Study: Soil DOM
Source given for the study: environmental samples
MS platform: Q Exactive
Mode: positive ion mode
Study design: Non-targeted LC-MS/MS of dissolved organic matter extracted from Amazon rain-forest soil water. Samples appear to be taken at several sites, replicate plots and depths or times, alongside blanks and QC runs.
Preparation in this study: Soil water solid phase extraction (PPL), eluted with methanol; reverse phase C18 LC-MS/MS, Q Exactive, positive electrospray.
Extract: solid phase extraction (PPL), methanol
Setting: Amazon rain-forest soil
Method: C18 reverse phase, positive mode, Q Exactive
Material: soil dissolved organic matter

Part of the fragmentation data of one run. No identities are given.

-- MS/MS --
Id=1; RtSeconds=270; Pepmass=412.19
#Mass	Intensity
215.106	0.198
243.100	0.223
243.138	0.198
257.116	0.221
271.096	0.213
271.131	0.279
285.111	0.195
285.147	0.192
289.105	0.231
299.126	0.230
303.121	0.270
313.105	0.212
313.142	0.377
317.101	0.209
317.137	0.292
331.116	0.402
331.153	0.556
335.109	0.202
335.148	0.193
341.137	0.241
349.126	0.437
349.164	0.318
359.110	0.382
359.147	0.816
377.120	0.825
377.159	1.000
395.130	0.588
395.169	0.588

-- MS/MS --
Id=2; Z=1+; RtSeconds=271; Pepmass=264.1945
#Mass	Intensity
91.054	0.607
129.090	0.036
172.132	0.321
264.194	1.000

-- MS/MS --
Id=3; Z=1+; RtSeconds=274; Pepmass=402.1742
#Mass	Intensity
99.044	0.182
109.064	0.185
123.080	0.189
173.096	0.200
177.091	0.186
191.106	0.228
217.121	0.176
219.100	0.180
233.115	0.175
243.100	0.173
257.117	0.186
261.111	0.247
275.126	0.297
279.121	0.194
289.105	0.261
293.137	0.244
303.121	0.268
307.116	0.352
321.132	0.531
331.122	0.217
331.147	0.217
335.111	0.259
339.142	0.342
349.126	0.783
349.164	0.394
367.137	1.000
367.175	0.321
385.148	0.339

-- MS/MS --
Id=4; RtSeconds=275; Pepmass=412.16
#Mass	Intensity
227.106	0.192
229.121	0.244
243.100	0.206
257.117	0.240
271.131	0.321
285.110	0.201
285.147	0.239
289.106	0.227
289.142	0.202
299.126	0.253
303.121	0.236
313.105	0.199
313.142	0.390
317.100	0.207
317.137	0.259
331.116	0.407
331.153	0.529
335.147	0.204
341.137	0.290
349.126	0.474
349.164	0.348
359.110	0.346
359.147	0.652
359.185	0.175
377.120	0.822
377.159	1.000
395.131	0.615
395.170	0.466

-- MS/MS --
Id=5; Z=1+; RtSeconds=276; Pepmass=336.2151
#Mass	Intensity
175.075	0.009
189.090	0.023
206.080	0.008
229.194	0.005
245.153	0.024
247.059	0.006
258.184	0.005
272.129	0.007
273.184	0.047
276.194	0.124
283.168	0.007
290.141	0.008
300.124	0.009
301.143	0.007
301.178	0.105
318.133	0.023
318.206	0.014
319.153	0.006
336.215	1.000

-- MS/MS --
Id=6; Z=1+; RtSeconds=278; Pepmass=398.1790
#Mass	Intensity
173.095	0.159
215.106	0.160
229.086	0.119
229.121	0.224
243.101	0.117
257.116	0.283
271.132	0.267
275.126	0.185
285.111	0.219
289.105	0.134
289.142	0.202
299.126	0.301
299.162	0.136
303.121	0.279
317.100	0.139
317.137	0.513
321.132	0.133
327.126	0.143
327.158	0.137
335.110	0.153
335.148	0.419
345.132	0.482
345.169	0.363
363.104	0.222
363.142	1.000
363.180	0.272
381.114	0.167
381.153	0.631

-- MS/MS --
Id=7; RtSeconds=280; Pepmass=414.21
#Mass	Intensity
161.095	0.163
189.090	0.175
203.105	0.144
231.101	0.156
245.117	0.158
255.101	0.146
259.131	0.171
273.111	0.266
287.126	0.231
289.142	0.167
291.121	0.221
301.105	0.220
305.137	0.216
315.121	0.330
315.157	0.221
319.116	0.232
333.131	0.579
333.168	0.189
337.126	0.153
343.116	0.170
343.153	0.200
351.142	0.499
361.126	0.557
361.163	0.484
379.137	1.000
379.175	0.373
397.146	0.461
414.214	0.171

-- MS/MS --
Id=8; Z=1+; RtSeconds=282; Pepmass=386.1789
#Mass	Intensity
89.059	0.343
117.091	0.162
133.086	0.200
189.090	0.169
195.121	0.224
199.110	0.156
203.105	0.169
231.101	0.168
245.117	0.231
259.131	0.156
263.126	0.189
273.111	0.263
277.139	0.151
287.126	0.281
291.121	0.314
305.101	0.183
305.137	0.505
309.132	0.158
315.120	0.184
315.157	0.182
323.110	0.212
323.147	0.335
333.132	0.563
333.169	0.231
351.105	0.273
351.142	1.000
351.179	0.183
369.153	0.370

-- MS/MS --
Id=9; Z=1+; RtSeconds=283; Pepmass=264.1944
#Mass	Intensity
91.054	0.608
129.090	0.037
172.132	0.346
264.194	1.000

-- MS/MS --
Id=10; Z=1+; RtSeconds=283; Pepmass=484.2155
#Mass	Intensity
109.064	0.342
123.080	0.383
135.080	0.305
151.075	0.499
159.080	0.329
163.075	0.327
175.075	0.354
177.090	0.418
191.069	0.306
201.090	0.320
215.106	0.333
243.101	0.391
287.127	0.339
311.126	0.392
339.158	0.314
343.116	0.451
343.153	0.342
385.167	0.494
403.127	0.589
403.183	0.484
413.155	0.514
421.143	0.442
431.128	0.469
431.171	0.661
449.128	1.000
449.193	0.747
467.140	0.416
467.194	0.339

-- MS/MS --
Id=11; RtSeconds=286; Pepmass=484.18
#Mass	Intensity
109.065	0.444
123.080	0.336
135.080	0.299
165.091	0.355
175.075	0.296
177.090	0.383
189.090	0.316
201.090	0.311
217.085	0.319
269.116	0.313
283.131	0.302
315.121	0.294
329.137	0.303
343.118	0.384
343.152	0.321
353.137	0.308
375.143	0.295
385.163	0.414
403.127	0.589
403.182	0.627
413.157	0.426
421.145	0.346
431.126	0.425
431.171	0.791
449.126	0.684
449.189	1.000
467.139	0.424
467.192	0.312

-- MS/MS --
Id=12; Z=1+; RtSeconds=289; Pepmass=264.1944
#Mass	Intensity
91.054	0.558
129.090	0.033
172.132	0.331
264.194	1.000

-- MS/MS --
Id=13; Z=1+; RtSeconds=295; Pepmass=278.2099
#Mass	Intensity
91.054	0.471
186.148	0.271
278.210	1.000

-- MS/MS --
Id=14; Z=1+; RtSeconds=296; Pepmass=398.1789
#Mass	Intensity
173.096	0.129
215.106	0.138
229.122	0.166
257.116	0.216
271.132	0.183
275.127	0.220
285.110	0.171
289.142	0.200
299.126	0.202
301.141	0.130
303.121	0.250
303.157	0.129
317.137	0.488
317.173	0.170
318.241	0.135
321.132	0.170
327.120	0.149
327.158	0.178
335.147	0.427
345.132	0.573
345.169	0.349
363.104	0.153
363.142	1.000
363.180	0.337
380.171	0.403
381.153	0.570
381.191	0.147
398.184	0.455

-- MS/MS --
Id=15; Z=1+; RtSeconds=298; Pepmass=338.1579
#Mass	Intensity
123.031	0.025
142.049	0.097
154.049	0.458
161.096	0.027
167.106	0.048
168.065	0.072
179.106	0.026
182.080	0.040
203.106	0.083
222.112	0.034
226.122	0.034
228.101	0.037
238.143	0.022
243.125	0.039
250.142	0.035
260.128	0.022
264.158	0.055
271.119	0.023
274.142	0.094
276.158	0.059
278.137	0.102
292.153	0.079
294.168	0.135
302.137	0.051
303.121	0.063
320.148	0.198
321.132	0.069
338.159	1.000

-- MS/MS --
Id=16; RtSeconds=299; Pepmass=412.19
#Mass	Intensity
215.106	0.138
229.121	0.162
243.137	0.158
253.121	0.146
257.116	0.216
271.098	0.166
271.131	0.204
285.147	0.204
289.142	0.174
299.127	0.206
303.121	0.171
303.157	0.147
313.142	0.306
317.137	0.221
331.116	0.223
331.152	0.436
335.148	0.160
341.137	0.207
349.126	0.287
349.163	0.289
359.110	0.177
359.147	0.613
359.185	0.189
377.120	0.429
377.158	1.000
377.196	0.133
395.130	0.315
395.169	0.456

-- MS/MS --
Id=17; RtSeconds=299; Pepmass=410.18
#Mass	Intensity
173.096	0.178
241.122	0.198
255.100	0.145
259.131	0.160
269.116	0.252
283.131	0.170
285.147	0.193
287.126	0.205
297.111	0.156
297.146	0.153
301.141	0.226
311.126	0.263
311.162	0.218
313.142	0.144
315.121	0.223
329.137	0.477
329.173	0.222
333.132	0.213
339.157	0.173
347.148	0.538
357.132	0.494
357.169	0.417
375.104	0.151
375.142	1.000
375.181	0.480
393.151	0.799
393.191	0.246
410.179	0.249

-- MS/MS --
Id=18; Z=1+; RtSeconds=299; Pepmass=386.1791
#Mass	Intensity
87.044	0.196
89.059	0.436
103.039	0.342
133.085	0.222
161.096	0.149
231.100	0.161
231.137	0.174
245.116	0.333
259.131	0.205
263.128	0.181
273.111	0.239
277.141	0.178
287.126	0.383
287.162	0.158
291.121	0.286
305.137	0.516
305.173	0.174
315.121	0.164
315.157	0.170
319.116	0.175
323.147	0.439
333.132	0.586
333.168	0.307
337.127	0.155
351.104	0.163
351.142	1.000
351.179	0.305
369.154	0.486

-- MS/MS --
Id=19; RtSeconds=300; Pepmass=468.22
#Mass	Intensity
151.075	0.304
173.095	0.301
175.075	0.312
175.111	0.301
189.091	0.383
267.137	0.306
281.115	0.300
299.126	0.359
313.142	0.409
325.141	0.317
327.124	0.389
327.152	0.417
345.131	0.378
355.115	0.303
359.147	0.385
369.129	0.364
369.171	0.511
373.125	0.458
387.136	0.682
387.186	0.547
397.163	0.493
405.150	0.729
414.225	0.297
415.135	0.747
415.181	0.958
433.137	1.000
433.195	0.782
451.151	0.771

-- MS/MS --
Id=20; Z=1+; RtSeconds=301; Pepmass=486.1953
#Mass	Intensity
95.049	0.335
107.085	0.319
109.064	0.481
123.080	0.450
125.059	0.407
135.080	0.369
137.059	0.374
151.075	0.359
163.074	0.319
175.074	0.322
177.091	0.450
181.085	0.408
203.106	0.395
205.085	0.406
345.132	0.349
359.147	0.331
373.128	0.391
387.138	0.606
387.180	0.371
391.137	0.352
405.150	0.595
415.174	0.375
419.130	0.353
433.145	0.696
433.195	0.659
451.151	1.000
451.203	0.363
469.167	0.335

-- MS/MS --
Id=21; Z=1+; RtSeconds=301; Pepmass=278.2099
#Mass	Intensity
91.054	0.419
186.148	0.236
278.210	1.000

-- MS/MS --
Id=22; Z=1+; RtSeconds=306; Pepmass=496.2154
#Mass	Intensity
95.048	0.329
99.044	0.348
107.085	0.436
109.064	0.435
123.080	0.448
151.075	0.362
163.075	0.323
173.095	0.473
177.090	0.330
181.085	0.339
189.090	0.412
191.105	0.330
203.106	0.384
267.136	0.395
269.116	0.444
295.131	0.396
327.157	0.335
373.163	0.373
397.159	0.656
397.202	0.359
415.176	0.523
433.186	0.410
443.163	0.659
443.209	0.460
461.181	1.000
479.147	0.399
479.195	0.417
496.218	0.506

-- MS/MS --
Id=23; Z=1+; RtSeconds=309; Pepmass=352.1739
#Mass	Intensity
154.049	0.421
168.065	0.101
192.065	0.049
200.067	0.048
203.105	0.050
214.085	0.062
222.112	0.074
226.122	0.190
228.100	0.098
232.096	0.191
243.122	0.100
248.091	0.108
253.106	0.061
255.070	0.068
256.096	0.044
264.158	0.069
271.123	0.051
274.142	1.000
284.127	0.060
288.160	0.040
289.142	0.043
292.153	0.334
302.137	0.582
317.137	0.103
320.148	0.512
334.164	0.362
335.148	0.124
352.175	0.833

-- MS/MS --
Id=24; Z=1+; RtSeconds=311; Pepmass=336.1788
#Mass	Intensity
109.101	0.085
123.116	0.042
137.132	0.096
178.049	0.040
182.044	0.880
196.059	0.285
210.075	0.125
248.090	0.039
262.106	0.109
276.122	0.059
301.142	0.042
318.135	0.047
318.168	0.890
319.114	0.038
319.147	0.037
336.179	1.000

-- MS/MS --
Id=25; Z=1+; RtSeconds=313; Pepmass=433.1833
#Mass	Intensity
97.064	0.145
105.070	0.169
107.085	0.229
109.064	0.251
121.065	0.166
123.080	0.208
135.080	0.154
147.080	0.179
149.095	0.154
151.075	0.182
161.096	0.186
173.095	0.181
175.075	0.157
189.090	0.184
199.110	0.154
201.091	0.151
203.106	0.173
213.089	0.151
227.106	0.172
281.152	0.152
295.132	0.160
323.163	0.155
351.158	0.150
355.152	0.146
369.169	0.167
397.162	0.171
415.175	0.427
433.189	1.000

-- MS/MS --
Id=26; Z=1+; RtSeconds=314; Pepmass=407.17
#Mass	Intensity
103.038	0.217
109.064	0.243
119.085	0.211
135.080	0.231
151.075	0.210
161.095	0.249
173.095	0.218
189.089	0.233
199.111	0.265
203.106	0.234
213.127	0.248
227.106	0.247
229.121	0.223
241.122	0.281
255.137	0.288
269.115	0.232
283.131	0.327
301.142	0.324
325.141	0.250
329.137	0.218
343.152	0.332
361.163	0.241
371.140	0.233
371.188	0.373
389.155	0.613
389.204	0.276
390.158	0.230
407.164	1.000

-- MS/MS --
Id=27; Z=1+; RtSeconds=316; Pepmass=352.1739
#Mass	Intensity
154.049	0.427
168.065	0.097
203.106	0.054
214.086	0.068
222.113	0.073
226.122	0.169
228.100	0.102
229.122	0.063
232.096	0.174
243.125	0.090
248.090	0.100
253.110	0.056
257.117	0.064
271.129	0.086
274.142	0.971
289.107	0.063
289.142	0.131
292.153	0.290
299.127	0.101
302.137	0.644
317.101	0.078
317.137	0.249
317.174	0.060
320.147	0.620
334.164	0.405
335.110	0.073
335.148	0.321
352.175	1.000

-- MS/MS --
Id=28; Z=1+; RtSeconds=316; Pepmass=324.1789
#Mass	Intensity
142.049	0.088
147.116	0.230
154.049	0.210
168.065	0.091
180.064	0.043
189.127	0.112
228.101	0.061
230.117	0.054
240.137	0.128
242.117	0.136
246.111	0.089
257.140	0.083
264.158	0.198
274.143	0.066
281.078	0.057
288.158	0.430
289.143	0.081
292.154	0.048
306.168	1.000
307.153	0.042
324.180	0.791

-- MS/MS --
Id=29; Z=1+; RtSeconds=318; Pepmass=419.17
#Mass	Intensity
107.085	0.219
109.064	0.193
119.085	0.164
123.080	0.150
135.080	0.208
147.080	0.140
149.096	0.132
151.075	0.144
161.095	0.176
175.075	0.145
189.090	0.140
211.111	0.148
225.127	0.136
253.121	0.136
269.117	0.137
281.116	0.133
285.147	0.150
295.131	0.210
309.146	0.146
313.142	0.192
327.159	0.173
355.153	0.338
373.163	0.267
383.140	0.153
383.189	0.178
401.153	0.318
401.204	0.229
419.167	1.000

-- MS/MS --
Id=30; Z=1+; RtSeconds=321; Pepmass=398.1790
#Mass	Intensity
213.127	0.137
215.106	0.156
229.122	0.207
243.136	0.147
257.116	0.169
271.132	0.202
275.127	0.178
285.111	0.177
285.147	0.137
289.106	0.151
289.142	0.214
299.126	0.218
299.162	0.195
303.121	0.281
303.157	0.147
317.136	0.357
317.174	0.276
321.131	0.209
327.158	0.178
335.147	0.412
345.131	0.404
345.169	0.380
349.126	0.172
363.142	1.000
363.180	0.509
381.151	0.633
381.191	0.158
398.182	0.227

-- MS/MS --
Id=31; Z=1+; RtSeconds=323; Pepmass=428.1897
#Mass	Intensity
103.039	0.175
189.090	0.161
203.106	0.155
219.101	0.167
227.106	0.182
245.116	0.183
259.132	0.152
269.116	0.152
287.126	0.208
301.141	0.270
305.137	0.189
315.121	0.205
319.153	0.209
329.136	0.242
329.173	0.191
333.132	0.268
347.147	0.474
351.142	0.188
357.169	0.166
361.126	0.149
365.158	0.435
375.142	0.449
375.180	0.310
379.136	0.190
393.153	1.000
393.191	0.226
411.164	0.396
428.194	0.258

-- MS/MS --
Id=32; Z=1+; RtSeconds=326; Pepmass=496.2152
#Mass	Intensity
107.085	0.345
109.065	0.413
123.080	0.354
125.059	0.334
135.080	0.429
149.096	0.423
151.075	0.359
159.080	0.315
161.095	0.315
163.075	0.316
165.090	0.317
177.090	0.327
189.090	0.338
205.085	0.358
219.101	0.313
355.152	0.390
369.169	0.349
397.162	0.365
397.202	0.381
401.158	0.316
415.172	0.609
425.154	0.366
425.204	0.458
433.190	0.466
443.158	0.897
443.210	0.590
461.176	1.000
479.192	0.581

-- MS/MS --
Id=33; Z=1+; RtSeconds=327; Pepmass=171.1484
#Mass	Intensity
83.085	0.124
89.071	0.772
171.148	1.000

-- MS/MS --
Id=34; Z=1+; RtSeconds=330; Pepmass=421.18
#Mass	Intensity
107.085	0.453
109.064	0.440
121.064	0.362
135.080	0.487
149.095	0.393
151.075	0.336
161.096	0.383
163.074	0.372
173.095	0.489
177.090	0.353
183.116	0.336
187.110	0.372
189.090	0.415
201.090	0.362
203.106	0.386
215.106	0.343
255.136	0.340
269.118	0.365
283.132	0.337
297.148	0.370
311.163	0.341
315.157	0.399
343.153	0.411
357.171	0.500
361.164	0.339
375.182	0.401
385.161	0.647
403.173	1.000

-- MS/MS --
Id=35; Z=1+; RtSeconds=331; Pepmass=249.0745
#Mass	Intensity
145.101	0.055
161.096	0.063
185.059	0.155
187.074	0.067
189.054	0.070
189.127	0.057
203.069	0.203
203.142	0.060
213.054	0.091
221.044	0.056
231.064	0.966
231.137	0.070
249.074	1.000

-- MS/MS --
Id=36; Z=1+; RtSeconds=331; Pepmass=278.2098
#Mass	Intensity
91.054	0.540
186.148	0.312
278.210	1.000

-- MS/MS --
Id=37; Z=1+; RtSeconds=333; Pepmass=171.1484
#Mass	Intensity
83.085	0.109
89.071	0.679
171.148	1.000

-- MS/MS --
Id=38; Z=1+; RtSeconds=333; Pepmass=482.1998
#Mass	Intensity
103.038	0.445
107.085	0.374
109.064	0.417
135.080	0.425
139.075	0.308
149.096	0.327
151.075	0.347
161.095	0.343
175.074	0.331
177.090	0.308
189.090	0.336
309.147	0.310
313.142	0.336
341.137	0.389
341.174	0.301
355.153	0.334
369.166	0.326
383.143	0.323
383.186	0.425
387.140	0.304
401.153	0.537
401.205	0.389
419.164	0.416
429.139	0.518
429.199	0.619
447.153	1.000
447.206	0.496
465.166	0.581

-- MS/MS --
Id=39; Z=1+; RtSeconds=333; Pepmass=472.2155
#Mass	Intensity
95.049	0.363
99.044	0.445
103.039	0.620
107.085	0.367
109.064	0.495
123.080	0.454
135.080	0.478
137.059	0.401
149.095	0.537
151.075	0.510
161.095	0.442
163.074	0.412
177.090	0.438
189.090	0.411
193.085	0.389
207.101	0.372
231.100	0.376
313.142	0.374
331.153	0.375
359.148	0.421
373.163	0.588
391.135	0.378
391.178	0.526
401.154	0.449
419.169	1.000
437.136	0.585
437.184	0.981
455.148	0.381

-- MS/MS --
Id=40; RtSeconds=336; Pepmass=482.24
#Mass	Intensity
109.064	0.386
135.080	0.482
149.096	0.347
161.096	0.357
163.074	0.405
173.096	0.459
177.091	0.395
189.090	0.416
191.106	0.453
203.106	0.377
231.099	0.363
299.126	0.359
313.141	0.437
341.137	0.437
369.130	0.353
383.142	0.413
383.189	0.384
387.137	0.350
387.187	0.352
401.152	0.667
401.203	0.495
411.181	0.393
419.165	0.497
429.148	0.575
429.196	0.747
447.150	0.982
447.213	1.000
465.165	0.657

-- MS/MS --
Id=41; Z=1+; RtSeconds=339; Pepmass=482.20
#Mass	Intensity
95.085	0.345
107.085	0.337
109.064	0.351
119.085	0.375
135.080	0.493
139.075	0.335
151.075	0.362
165.091	0.357
175.111	0.345
177.090	0.387
187.111	0.378
201.090	0.345
203.106	0.412
229.121	0.339
341.174	0.375
373.163	0.355
383.185	0.485
387.139	0.403
401.151	0.579
401.202	0.484
411.178	0.407
419.165	0.506
429.139	0.661
429.197	0.688
447.150	1.000
447.203	0.879
465.170	0.507
482.196	0.375

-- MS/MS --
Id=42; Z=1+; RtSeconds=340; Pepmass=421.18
#Mass	Intensity
95.049	0.398
97.064	0.401
99.044	0.402
109.064	0.531
119.085	0.467
123.080	0.446
135.080	0.710
159.080	0.578
161.096	0.488
173.095	0.464
175.074	0.516
177.090	0.423
187.111	0.457
203.106	0.393
213.091	0.434
227.106	0.429
241.121	0.421
297.147	0.469
315.157	0.441
325.142	0.457
343.152	0.597
357.169	0.591
375.180	0.460
385.161	0.758
385.201	0.401
403.171	1.000
403.213	0.490
404.179	0.471

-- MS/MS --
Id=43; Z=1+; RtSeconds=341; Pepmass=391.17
#Mass	Intensity
99.044	0.191
135.080	0.232
149.023	0.436
157.100	0.204
159.080	0.209
163.075	0.213
173.096	0.227
187.111	0.207
199.111	0.186
203.106	0.198
225.126	0.243
227.105	0.197
253.122	0.212
271.131	0.216
281.152	0.200
285.147	0.238
295.131	0.187
299.126	0.219
309.147	0.236
313.142	0.298
327.157	0.348
345.168	0.338
355.153	0.274
355.189	0.250
373.125	0.265
373.163	0.625
373.201	0.202
391.173	1.000

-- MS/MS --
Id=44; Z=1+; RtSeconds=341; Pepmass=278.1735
#Mass	Intensity
109.101	0.036
112.039	0.032
123.116	0.026
124.039	0.508
137.132	0.114
138.054	0.166
152.070	0.104
166.085	0.023
190.085	0.025
204.101	0.066
218.117	0.025
260.163	0.461
261.111	0.022
278.174	1.000

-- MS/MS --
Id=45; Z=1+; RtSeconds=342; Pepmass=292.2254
#Mass	Intensity
91.054	0.449
200.164	0.253
292.225	1.000

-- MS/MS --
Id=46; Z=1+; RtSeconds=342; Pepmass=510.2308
#Mass	Intensity
109.064	0.552
119.085	0.472
123.080	0.363
125.059	0.363
135.080	0.394
149.095	0.385
151.075	0.338
161.096	0.366
163.075	0.360
165.090	0.428
173.096	0.399
175.075	0.426
177.090	0.461
179.106	0.331
189.090	0.398
201.090	0.354
203.105	0.395
205.085	0.394
271.132	0.378
279.136	0.335
369.168	0.334
411.180	0.513
429.195	0.573
439.169	0.382
439.213	0.329
457.179	0.808
475.153	0.426
475.198	1.000

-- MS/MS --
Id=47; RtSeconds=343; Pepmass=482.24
#Mass	Intensity
109.065	0.427
123.080	0.406
135.080	0.345
151.075	0.410
161.096	0.376
163.075	0.356
175.075	0.321
175.112	0.382
177.090	0.338
189.091	0.365
191.106	0.393
215.107	0.332
283.132	0.318
295.131	0.313
341.137	0.314
355.152	0.401
373.163	0.343
383.146	0.316
383.187	0.346
387.142	0.389
401.153	0.622
411.181	0.403
419.163	0.381
429.148	0.469
429.196	0.695
447.149	0.799
447.202	1.000
465.167	0.667

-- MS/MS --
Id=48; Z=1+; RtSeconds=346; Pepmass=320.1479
#Mass	Intensity
123.116	0.005
142.050	0.016
153.090	0.005
154.049	0.115
168.065	0.022
180.065	0.013
182.081	0.008
206.044	0.074
214.084	0.016
226.122	0.031
228.102	0.014
230.117	0.018
234.074	0.007
243.124	0.036
250.143	0.088
253.108	0.015
256.096	0.013
260.128	0.014
274.143	0.101
276.159	0.027
278.138	0.014
284.128	0.013
292.154	0.021
302.106	0.007
302.137	0.105
303.121	0.010
320.148	1.000

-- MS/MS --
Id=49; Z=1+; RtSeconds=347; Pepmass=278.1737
#Mass	Intensity
109.101	0.070
124.039	0.390
137.132	0.122
138.054	0.256
152.070	0.134
204.101	0.133
218.116	0.061
260.163	1.000
278.174	0.991

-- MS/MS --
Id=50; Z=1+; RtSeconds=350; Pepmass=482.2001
#Mass	Intensity
119.085	0.330
123.080	0.357
125.059	0.338
135.080	0.318
149.095	0.376
161.095	0.346
163.074	0.337
177.091	0.358
187.111	0.319
189.091	0.399
215.107	0.325
285.147	0.305
327.157	0.326
355.153	0.371
359.145	0.326
369.170	0.398
383.184	0.502
387.139	0.327
401.151	0.506
401.202	0.440
411.177	0.425
419.163	0.530
429.148	0.469
429.195	0.657
447.149	1.000
447.213	0.827
447.345	0.305
465.166	0.675

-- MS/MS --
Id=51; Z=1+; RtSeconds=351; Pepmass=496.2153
#Mass	Intensity
95.085	0.440
107.085	0.433
109.065	0.453
119.085	0.419
135.080	0.575
137.059	0.407
149.096	0.448
151.075	0.469
161.096	0.396
163.075	0.473
165.090	0.450
173.095	0.527
177.090	0.505
187.111	0.402
189.090	0.457
203.105	0.431
341.137	0.418
397.155	0.528
397.208	0.474
401.158	0.455
415.171	0.791
425.201	0.495
433.180	0.690
443.153	0.646
443.216	1.000
461.171	0.935
461.221	0.732
479.184	0.735
